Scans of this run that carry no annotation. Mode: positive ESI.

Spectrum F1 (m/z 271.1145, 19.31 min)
strong (>30%): 271.1151
medium (5-30%): 135.0034
weak (<5%): 76.9780 111.0494

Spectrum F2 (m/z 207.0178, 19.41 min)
strong (>30%): 115.9642 133.9747 165.1138
medium (5-30%): 73.0653 80.9480 84.9600 124.0872 148.0873 149.0598 165.9915 166.0978 184.0019 190.0976
weak (<5%): 83.0604 102.9702 125.9868 143.9969 149.0713

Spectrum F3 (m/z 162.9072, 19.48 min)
strong (>30%): 90.9767 121.0161 139.0268
medium (5-30%): 105.0333 109.0854 113.9630 121.0765 122.0715 136.0870

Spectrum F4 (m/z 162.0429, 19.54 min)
strong (>30%): 121.0161 139.0267 162.0430
medium (5-30%): 90.9767 116.9721 117.9798 121.0758 122.0838
weak (<5%): 80.0496 105.0333 153.8211

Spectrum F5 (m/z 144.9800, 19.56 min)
strong (>30%): 121.9662
medium (5-30%): 62.9295 103.9556
weak (<5%): 85.0398 144.9823

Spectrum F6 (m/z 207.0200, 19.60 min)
strong (>30%): 115.9642 165.1137
medium (5-30%): 73.0650 80.9481 84.9597 124.0871 133.9747 148.0868 165.9914 166.0978 184.0017 190.0979
weak (<5%): 83.0606 149.0596 149.0711

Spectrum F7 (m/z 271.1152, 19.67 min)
strong (>30%): 271.1146
medium (5-30%): 135.0031 230.1406
weak (<5%): 80.9483 139.9666 225.1089

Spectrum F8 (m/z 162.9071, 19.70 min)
strong (>30%): 90.9771 121.0161 122.0717 139.0266
medium (5-30%): 105.0338 117.9798 122.0844 123.0796

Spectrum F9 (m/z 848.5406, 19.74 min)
strong (>30%): 86.0965 146.9819
medium (5-30%): 71.0734 95.0853 597.4857
weak (<5%): 57.0704 71.0859 81.0702 109.1009 413.4407 460.4881 595.1892 721.4747

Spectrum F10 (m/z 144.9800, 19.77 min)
strong (>30%): 121.9662
medium (5-30%): 62.9295 103.9556
weak (<5%): 85.0397 116.9720 144.9822

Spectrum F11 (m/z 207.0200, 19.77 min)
strong (>30%): 115.9641 133.9746
medium (5-30%): 80.9480 84.9603 124.0873 148.0877 165.1136 165.9911 166.0981 184.0018 190.0984
weak (<5%): 73.0653 83.0608 143.9977 149.0607 149.0716 156.9915

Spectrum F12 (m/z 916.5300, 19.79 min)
strong (>30%): 86.0965 146.9818
medium (5-30%): 597.4853 682.9404
weak (<5%): 117.0487 345.1754

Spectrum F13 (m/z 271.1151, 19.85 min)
strong (>30%): 271.1151
medium (5-30%): 135.0026
weak (<5%): 87.9070 124.0870 125.8712 225.1091 230.1412 231.1239

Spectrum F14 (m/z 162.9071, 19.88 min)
strong (>30%): 90.9767 121.0162 139.0269
medium (5-30%): 105.0337 105.8677 122.0713 123.0792 146.0702

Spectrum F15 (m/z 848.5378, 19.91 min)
strong (>30%): 86.0966 146.9818
medium (5-30%): 81.0698 597.4859
weak (<5%): 57.0702 67.0547 71.0733 71.0859 87.8962 95.0855 102.9675 109.1009 155.1476 780.5513 781.5685 800.1179 805.4240

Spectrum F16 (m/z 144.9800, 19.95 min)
strong (>30%): 121.9662
medium (5-30%): 62.9295 103.9556
weak (<5%): 85.0398 116.9720 144.9823

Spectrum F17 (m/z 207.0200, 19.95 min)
strong (>30%): 115.9642 165.1136
medium (5-30%): 80.9480 83.0607 84.9599 124.0870 133.9747 148.0867 156.9911 165.9912 166.0978 184.0021 190.0972
weak (<5%): 73.0651 107.0605 116.9722 149.0594 149.0708

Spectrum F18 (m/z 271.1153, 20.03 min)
strong (>30%): 271.1149
medium (5-30%): 135.0028
weak (<5%): 91.1081 91.9272 124.0875 132.0615 225.1100 230.1406

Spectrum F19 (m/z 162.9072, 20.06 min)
strong (>30%): 90.9766 105.0336 121.0164 122.0710 139.0266
medium (5-30%): 117.9805 121.0759 122.0836 123.0792

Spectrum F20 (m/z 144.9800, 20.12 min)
strong (>30%): 121.9662
medium (5-30%): 62.9295 103.9556
weak (<5%): 85.0397 116.9720 144.9822

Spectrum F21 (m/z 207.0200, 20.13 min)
strong (>30%): 115.9642 133.9748 165.1137
medium (5-30%): 80.9481 124.0871 148.0871 149.0601 165.9910 166.0979 184.0024 190.0974
weak (<5%): 73.0651 83.0605 84.9598 149.0709 156.9915

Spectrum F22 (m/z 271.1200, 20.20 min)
strong (>30%): 135.0027
medium (5-30%): 81.0701 87.9544 122.1064 148.0865 184.8895 199.1083 225.1099 230.1403 239.9235

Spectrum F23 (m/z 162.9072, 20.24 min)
strong (>30%): 90.9766 121.0162 122.0710 139.0265
medium (5-30%): 105.0336 116.9721 117.9790 123.0787 161.1332

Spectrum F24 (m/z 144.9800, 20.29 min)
strong (>30%): 121.9662
medium (5-30%): 62.9295 103.9556
weak (<5%): 85.0398 116.9721 144.9823

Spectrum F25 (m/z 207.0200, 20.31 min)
strong (>30%): 115.9642 133.9749 165.1137
medium (5-30%): 80.9480 83.0608 124.0875 148.0874 165.9916 166.0976 184.0017 190.0982
weak (<5%): 58.0658 84.9602 107.0610 125.0716 149.0605 149.0718 156.9906

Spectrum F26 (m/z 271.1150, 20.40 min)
strong (>30%): 271.1151
medium (5-30%): 135.0026 225.1100
weak (<5%): 59.9764 83.9692 148.0864 167.9709 230.1403 254.1387

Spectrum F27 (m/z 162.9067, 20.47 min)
strong (>30%): 90.9766 121.0163 122.0711 139.0267
medium (5-30%): 69.0478 116.9717 123.0787 135.0912 140.0815

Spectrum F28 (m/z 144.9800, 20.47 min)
strong (>30%): 121.9662
medium (5-30%): 62.9295 103.9556
weak (<5%): 85.0398 144.9822

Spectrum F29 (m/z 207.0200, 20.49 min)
strong (>30%): 115.9642 165.1137
medium (5-30%): 73.0650 80.9481 83.0605 124.0869 133.9751 148.0868 165.9912 166.0976 184.0017 190.0969
weak (<5%): 90.9769 116.0527 116.9722 125.0708 149.0593 156.9903 165.8068

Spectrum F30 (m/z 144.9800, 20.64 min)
strong (>30%): 121.9662
medium (5-30%): 62.9295 103.9556
weak (<5%): 85.0397 144.9822

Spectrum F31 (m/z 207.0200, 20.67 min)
strong (>30%): 115.9642 133.9747 165.1137
medium (5-30%): 80.9481 83.0607 124.0871 148.0865 165.9913 166.0976 184.0019 190.0975
weak (<5%): 58.0657 73.0654 116.0535 116.9721 147.0806 149.0603 149.0716 156.9915

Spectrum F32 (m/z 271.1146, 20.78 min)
strong (>30%): 271.1151
medium (5-30%): 135.0032
weak (<5%): 84.1180 87.9685 107.8923 124.0873 130.1187 189.1151

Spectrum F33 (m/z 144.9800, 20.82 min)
strong (>30%): 121.9663
medium (5-30%): 62.9295 103.9556
weak (<5%): 85.0398 144.9823

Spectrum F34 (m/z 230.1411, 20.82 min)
strong (>30%): 162.9982 230.1406
medium (5-30%): 90.9768 118.9496 121.9732 148.0870 165.9629 184.8889 189.1143 190.0975
weak (<5%): 58.0656 74.9054 119.9576 120.9648 124.0864 128.1671 135.0031 136.9606 137.8543 144.9886 149.0708 183.9721

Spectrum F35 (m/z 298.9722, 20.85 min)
strong (>30%): 90.9768 162.9980 184.8893
medium (5-30%): 80.9482 82.9451 87.0444 230.9849
weak (<5%): 60.0046 138.1034 193.9976

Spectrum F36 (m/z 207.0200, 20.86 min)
strong (>30%): 115.9642 133.9750 165.1138
medium (5-30%): 73.0653 80.9482 83.0606 124.0871 148.0874 166.0980 184.0020 190.0976
weak (<5%): 100.9063 107.0605 116.0530 125.0713 149.0602 156.9915 165.9916 195.8973

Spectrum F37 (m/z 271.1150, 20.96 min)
strong (>30%): 271.1152
medium (5-30%): 135.0027
weak (<5%): 54.8933 61.8873 87.9458 113.9978 124.0868 148.0874 162.9982 225.1112 230.1423

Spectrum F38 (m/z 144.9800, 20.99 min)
strong (>30%): 121.9663
medium (5-30%): 62.9295 103.9557
weak (<5%): 85.0399 144.9824

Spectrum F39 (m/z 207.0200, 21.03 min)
strong (>30%): 115.9643 133.9748 165.1139
medium (5-30%): 73.0652 80.9482 83.0607 124.0874 148.0870 149.0711 165.9912 166.0979 184.0017 190.0976
weak (<5%): 50.0106 58.0656 116.0532 116.9723 136.0880

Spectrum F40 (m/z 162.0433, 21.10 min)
strong (>30%): 90.9765 121.0163 139.0268 162.0432
medium (5-30%): 71.9729 91.0062 122.0713 147.8160

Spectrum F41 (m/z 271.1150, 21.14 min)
strong (>30%): 271.1151
medium (5-30%): 135.0031 230.1395
weak (<5%): 52.9562 65.0982 186.1765 261.7150

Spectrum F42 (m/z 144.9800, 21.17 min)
strong (>30%): 121.9663
medium (5-30%): 62.9295 103.9557
weak (<5%): 144.9823

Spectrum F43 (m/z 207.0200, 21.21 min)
strong (>30%): 115.9642 133.9748 165.1136
medium (5-30%): 80.9481 83.0604 124.0872 148.0870 149.0716 166.0976 184.0018 190.0979
weak (<5%): 52.9642 58.0655 73.0651 89.0598 107.0604 116.9722 142.9749 149.0603 152.9046 165.9922

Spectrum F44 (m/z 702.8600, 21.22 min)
strong (>30%): 90.9767 158.9642 226.9518
medium (5-30%): 226.9718 362.9283
weak (<5%): 182.0973 251.2283 424.8536

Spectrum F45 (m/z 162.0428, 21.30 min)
strong (>30%): 121.0164 139.0269 162.0431
medium (5-30%): 87.0713 90.9767 121.0762 122.0718 122.0836 135.0917

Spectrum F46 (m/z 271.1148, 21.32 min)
strong (>30%): 271.1153
medium (5-30%): 135.0032
weak (<5%): 66.9939 76.9619 124.0873 148.0875 162.9981 230.1395

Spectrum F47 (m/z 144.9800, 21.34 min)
strong (>30%): 121.9663
medium (5-30%): 62.9295 103.9556
weak (<5%): 144.9823

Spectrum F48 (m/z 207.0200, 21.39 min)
strong (>30%): 115.9642 165.1138
medium (5-30%): 80.9482 83.0604 124.0868 133.9749 148.0872 149.0713 165.9909 166.0979 184.0020 190.0978
weak (<5%): 51.0309 54.0259 58.0657 73.0651 107.0603

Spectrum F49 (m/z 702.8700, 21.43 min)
strong (>30%): 90.9768 158.9645 226.9519
medium (5-30%): 294.9383 362.9271 430.9203
weak (<5%): 89.9176 249.7917

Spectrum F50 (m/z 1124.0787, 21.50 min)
strong (>30%): 559.5192 587.5482
medium (5-30%): 315.3369 338.7065 560.5218 588.5576 874.5235 969.3256
weak (<5%): 109.9906 191.1113 898.4377

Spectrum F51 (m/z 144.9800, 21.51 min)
strong (>30%): 121.9663
medium (5-30%): 62.9295 103.9556
weak (<5%): 144.9823

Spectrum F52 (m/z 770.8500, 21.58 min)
strong (>30%): 90.9767 158.9648 226.9518
medium (5-30%): 362.9286
weak (<5%): 76.0550 92.9481 123.9028 195.9759 329.7571

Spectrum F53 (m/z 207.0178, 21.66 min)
strong (>30%): 115.9641 165.1138
medium (5-30%): 73.0651 80.9481 124.0872 133.9747 148.0866 149.0599 149.0711 166.0975 184.0023 190.0977
weak (<5%): 83.0606 96.9568 100.0489 136.0777 142.1820 165.9920

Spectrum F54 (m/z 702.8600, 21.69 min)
strong (>30%): 90.9768 158.9641 226.9518
medium (5-30%): 362.9269
weak (<5%): 111.9329 172.7967 255.7578 427.4648 699.9587

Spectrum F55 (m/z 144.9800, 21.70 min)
strong (>30%): 121.9662
medium (5-30%): 62.9295 103.9556
weak (<5%): 144.9823

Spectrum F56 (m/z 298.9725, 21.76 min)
strong (>30%): 90.9767 162.9979
weak (<5%): 87.0446 101.0562 172.2013 184.8884 230.9857

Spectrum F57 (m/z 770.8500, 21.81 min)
strong (>30%): 90.9768 158.9640 226.9521
medium (5-30%): 362.9271 585.1926
weak (<5%): 70.9551 153.8120 195.8322 242.0665

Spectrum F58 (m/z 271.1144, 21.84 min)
strong (>30%): 135.0028 271.1149
medium (5-30%): 162.9983 225.1096
weak (<5%): 248.0005

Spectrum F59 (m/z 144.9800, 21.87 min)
strong (>30%): 121.9662
medium (5-30%): 62.9295 103.9556
weak (<5%): 144.9823

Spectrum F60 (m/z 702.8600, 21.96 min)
strong (>30%): 90.9767 158.9644 226.9518
medium (5-30%): 362.9263
weak (<5%): 57.9941 59.0223 124.0859 156.8012 214.2204 457.5416

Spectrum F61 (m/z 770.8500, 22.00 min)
strong (>30%): 90.9764 158.9641 226.9515
medium (5-30%): 362.9275 430.9126
weak (<5%): 53.0179 73.0930 85.1149 175.0728 317.0486 451.4236

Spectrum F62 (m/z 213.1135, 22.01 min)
strong (>30%): 213.1136
weak (<5%): 59.8923 71.9976 88.0757 94.0649

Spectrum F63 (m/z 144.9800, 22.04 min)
strong (>30%): 121.9662
medium (5-30%): 62.9295 103.9556
weak (<5%): 144.9823

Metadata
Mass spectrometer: Q-Exactive plus
This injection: dose: 0.001 relative concentration; method: MS1 resolution 17K, TOP4; run type: standard; material: NIST standard mixture
Data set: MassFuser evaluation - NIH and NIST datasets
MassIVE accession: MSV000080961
